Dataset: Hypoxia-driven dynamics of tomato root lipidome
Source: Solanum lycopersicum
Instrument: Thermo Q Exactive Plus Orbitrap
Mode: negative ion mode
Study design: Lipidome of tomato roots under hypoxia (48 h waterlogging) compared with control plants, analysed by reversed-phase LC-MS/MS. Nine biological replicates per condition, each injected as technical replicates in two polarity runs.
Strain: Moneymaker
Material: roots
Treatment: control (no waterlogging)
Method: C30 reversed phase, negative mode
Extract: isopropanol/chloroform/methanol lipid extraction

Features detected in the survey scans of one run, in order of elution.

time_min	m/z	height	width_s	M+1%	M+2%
18.21	210.8483	8.0e4	10	-	-
18.21	132.8990	7.9e4	21	-	-
18.21	132.9273	5.9e4	19	-	-
18.23	113.0240	1.7e5	22	-	-
18.23	937.5338	9.7e4	11	93	48
18.23	159.9818	7.7e4	120	-	-
18.23	137.8907	6.4e4	19	-	-
18.23	158.8921	6.4e4	14	-	-
18.26	860.6475	6.0e5	18	53	17
18.26	145.0397	6.1e4	164	-	-
18.29	974.6239	9.6e4	14	54	-
18.29	783.5149	8.1e4	11	64	-
18.29	829.5206	6.4e4	6	-	-
18.31	840.5766	6.1e4	14	80	-
18.34	714.5079	3.2e5	11	40	-
18.42	116.9234	1.1e5	16	-	-
18.42	158.8922	8.1e4	14	-	-
18.47	113.0229	2.8e5	26	-	-
18.47	527.4044	1.1e5	14	43	-
18.47	116.9312	1.1e5	45	-	-
18.47	958.6910	1.1e5	10	42	-
18.47	190.9205	8.1e4	158	-	-
18.50	130.9278	4.0e5	26	-	-
18.50	143.0703	1.2e5	285	-	-
18.50	843.5951	7.3e4	11	-	-
18.55	657.5317	6.1e5	11	43	11
18.55	112.9803	2.0e5	45	-	-
18.58	100.9246	5.5e5	11	-	-
18.58	747.5460	3.0e5	11	42	17
18.58	725.5191	1.8e5	10	38	-
18.58	842.5920	1.6e5	11	-	-
18.58	771.5092	9.3e4	10	67	-
18.61	112.9883	2.0e5	128	-	-
18.61	744.5556	1.5e5	11	44	16
18.61	116.9232	1.0e5	27	-	-
18.61	144.9283	8.6e4	32	-	-
18.61	230.9865	6.4e4	26	-	-
18.63	158.9677	1.6e5	45	-	-
18.63	115.9154	1.5e5	27	-	-
18.63	158.9688	1.4e5	11	-	-
